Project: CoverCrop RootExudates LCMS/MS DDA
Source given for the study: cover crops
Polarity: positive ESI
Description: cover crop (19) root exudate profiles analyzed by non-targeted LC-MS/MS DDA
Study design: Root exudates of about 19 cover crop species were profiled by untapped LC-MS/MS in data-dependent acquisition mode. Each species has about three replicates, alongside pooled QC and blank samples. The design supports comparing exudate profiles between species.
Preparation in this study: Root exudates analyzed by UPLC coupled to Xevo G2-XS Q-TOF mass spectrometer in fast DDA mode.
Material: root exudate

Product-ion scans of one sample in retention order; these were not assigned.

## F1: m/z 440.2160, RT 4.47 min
1. '94.031': 22
2. '119.089': 28
3. '142.131': 25
4. '152.076': 24
5. '184.074': 32
6. '185.166': 26
7. '187.153': 23
8. '189.163': 24
9. '201.176': 21
10. '203.142': 34
11. '215.141': 37
12. '219.136': 24
13. '227.179': 36
14. '241.198': 27
15. '243.174': 22
16. '265.198': 25
17. '265.229': 32
18. '272.208': 30
19. '283.172': 32
20. '283.204': 98
21. '284.206': 46
22. '301.214': 55
23. '359.210': 35
24. '363.164': 25
25. '405.270': 28
26. '422.241': 30
27. '425.188': 44
28. '440.210': 100

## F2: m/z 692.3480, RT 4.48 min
1. '189.133': 9
2. '201.093': 13
3. '205.088': 8
4. '230.157': 12
5. '232.100': 9
6. '247.147': 18
7. '272.123': 8
8. '348.155': 30
9. '351.117': 9
10. '360.127': 9
11. '383.216': 16
12. '404.186': 21
13. '428.115': 9
14. '435.107': 9
15. '447.127': 9
16. '447.231': 13
17. '447.245': 35
18. '448.232': 19
19. '518.314': 11
20. '519.292': 14
21. '546.287': 20
22. '562.232': 9
23. '593.188': 13
24. '617.325': 9
25. '618.331': 13
26. '674.229': 9
27. '690.099': 10
28. '692.352': 100

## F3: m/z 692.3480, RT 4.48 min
1. '120.088': 35
2. '171.112': 26
3. '219.151': 26
4. '280.124': 19
5. '322.244': 21
6. '346.215': 19
7. '348.154': 49
8. '376.193': 26
9. '378.186': 30
10. '391.210': 25
11. '399.131': 44
12. '400.227': 27
13. '419.215': 24
14. '419.229': 100
15. '447.225': 38
16. '448.229': 24
17. '460.804': 23
18. '488.281': 24
19. '519.366': 33
20. '589.344': 33
21. '593.138': 19
22. '599.326': 26
23. '603.328': 21
24. '612.228': 20
25. '619.734': 26
26. '622.184': 71
27. '663.286': 47
28. '675.299': 23

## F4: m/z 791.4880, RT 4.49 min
1. '201.128': 4
2. '201.203': 2
3. '217.099': 2
4. '309.169': 2
5. '402.126': 2
6. '455.105': 3
7. '478.296': 2
8. '483.739': 6
9. '524.951': 2
10. '533.073': 3
11. '554.303': 3
12. '693.122': 2
13. '699.832': 2
14. '703.358': 2
15. '731.234': 3
16. '735.670': 2
17. '746.233': 2
18. '747.480': 2
19. '747.521': 7
20. '747.560': 3
21. '748.504': 3
22. '753.634': 2
23. '756.179': 2
24. '757.197': 3
25. '773.859': 4
26. '780.446': 2
27. '784.997': 2
28. '791.488': 100

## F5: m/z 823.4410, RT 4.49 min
1. '137.062': 4
2. '150.080': 2
3. '183.095': 2
4. '245.116': 2
5. '248.125': 3
6. '270.205': 2
7. '321.159': 2
8. '354.238': 2
9. '429.226': 2
10. '456.129': 2
11. '472.354': 2
12. '480.390': 2
13. '500.291': 2
14. '546.197': 2
15. '572.137': 2
16. '586.475': 2
17. '592.142': 2
18. '595.683': 3
19. '625.466': 2
20. '626.216': 2
21. '631.409': 2
22. '652.073': 2
23. '692.050': 3
24. '697.913': 3
25. '764.311': 2
26. '805.617': 4
27. '807.588': 5
28. '823.445': 100

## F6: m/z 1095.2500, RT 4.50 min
1. '251.109': 11
2. '279.091': 25
3. '331.167': 12
4. '486.318': 10
5. '488.370': 10
6. '508.375': 13
7. '536.286': 25
8. '717.335': 14
9. '841.860': 16
10. '852.891': 21
11. '960.124': 10
12. '1003.647': 43
13. '1016.089': 27
14. '1024.740': 16
15. '1024.899': 13
16. '1048.413': 13
17. '1048.551': 11
18. '1048.927': 46
19. '1049.090': 38
20. '1049.240': 11
21. '1049.396': 33
22. '1049.723': 12
23. '1049.898': 19
24. '1058.442': 11
25. '1092.263': 19
26. '1093.572': 13
27. '1093.600': 21
28. '1095.261': 100

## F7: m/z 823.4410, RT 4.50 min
1. '112.117': 2
2. '120.050': 2
3. '199.133': 2
4. '201.124': 2
5. '296.157': 1
6. '319.059': 2
7. '359.073': 2
8. '391.160': 1
9. '409.306': 1
10. '447.230': 4
11. '449.228': 1
12. '463.291': 2
13. '487.222': 2
14. '489.154': 2
15. '502.214': 1
16. '559.661': 2
17. '571.209': 2
18. '617.203': 2
19. '630.965': 3
20. '661.096': 2
21. '664.681': 2
22. '684.359': 2
23. '724.548': 4
24. '764.039': 2
25. '784.155': 2
26. '806.574': 2
27. '817.394': 2
28. '823.447': 100

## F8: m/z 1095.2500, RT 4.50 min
1. '136.080': 15
2. '241.075': 23
3. '279.091': 17
4. '489.336': 23
5. '507.378': 18
6. '513.135': 13
7. '613.249': 12
8. '786.589': 22
9. '799.262': 28
10. '898.266': 13
11. '921.451': 13
12. '979.592': 12
13. '980.475': 20
14. '1008.003': 23
15. '1024.745': 13
16. '1025.256': 32
17. '1048.902': 15
18. '1049.100': 52
19. '1049.592': 22
20. '1049.767': 21
21. '1050.687': 13
22. '1071.470': 13
23. '1075.425': 39
24. '1076.321': 13
25. '1086.260': 14
26. '1090.806': 13
27. '1092.764': 21
28. '1095.246': 100

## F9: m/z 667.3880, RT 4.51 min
1. '136.082': 16
2. '176.090': 14
3. '185.137': 22
4. '187.158': 25
5. '223.170': 12
6. '249.187': 15
7. '345.116': 14
8. '346.081': 21
9. '375.271': 12
10. '377.238': 19
11. '427.320': 17
12. '433.307': 13
13. '451.147': 21
14. '451.308': 13
15. '451.327': 33
16. '455.142': 15
17. '469.326': 35
18. '469.345': 32
19. '470.335': 16
20. '478.116': 13
21. '487.333': 22
22. '487.356': 24
23. '493.275': 16
24. '605.186': 12
25. '631.399': 29
26. '649.399': 100
27. '650.397': 16
28. '650.419': 25

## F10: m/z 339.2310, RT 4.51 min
1. '107.091': 8
2. '109.066': 7
3. '111.044': 9
4. '115.056': 11
5. '150.071': 8
6. '161.062': 5
7. '163.046': 6
8. '170.159': 5
9. '181.088': 6
10. '183.111': 6
11. '183.123': 7
12. '195.110': 5
13. '210.148': 100
14. '211.102': 9
15. '217.042': 5
16. '223.226': 5
17. '236.983': 12
18. '237.105': 14
19. '247.082': 12
20. '251.073': 6
21. '251.128': 5
22. '252.024': 5
23. '258.113': 20
24. '279.125': 5
25. '281.132': 9
26. '293.044': 6
27. '297.170': 8
28. '321.174': 9

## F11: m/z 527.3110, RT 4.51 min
1. '112.117': 55
2. '141.072': 60
3. '183.040': 37
4. '211.056': 38
5. '214.148': 65
6. '230.076': 44
7. '255.173': 58
8. '287.132': 54
9. '300.182': 37
10. '300.197': 67
11. '302.040': 45
12. '316.098': 71
13. '322.270': 44
14. '327.160': 60
15. '332.092': 74
16. '349.032': 42
17. '370.083': 40
18. '377.054': 38
19. '380.998': 51
20. '385.048': 68
21. '451.325': 56
22. '454.783': 41
23. '467.201': 37
24. '468.202': 40
25. '487.343': 100
26. '498.690': 46
27. '509.306': 49
28. '518.166': 46

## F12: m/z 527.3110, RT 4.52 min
1. '169.096': 62
2. '172.138': 64
3. '200.038': 45
4. '202.114': 51
5. '203.174': 55
6. '299.073': 37
7. '300.192': 46
8. '300.205': 42
9. '323.202': 39
10. '325.226': 57
11. '395.701': 100
12. '396.084': 39
13. '420.194': 41
14. '424.162': 91
15. '429.130': 42
16. '445.147': 43
17. '452.262': 39
18. '465.274': 57
19. '469.358': 39
20. '479.950': 54
21. '482.217': 38
22. '487.331': 93
23. '487.349': 67
24. '491.837': 43
25. '492.250': 53
26. '498.310': 43
27. '510.275': 72
28. '510.296': 42
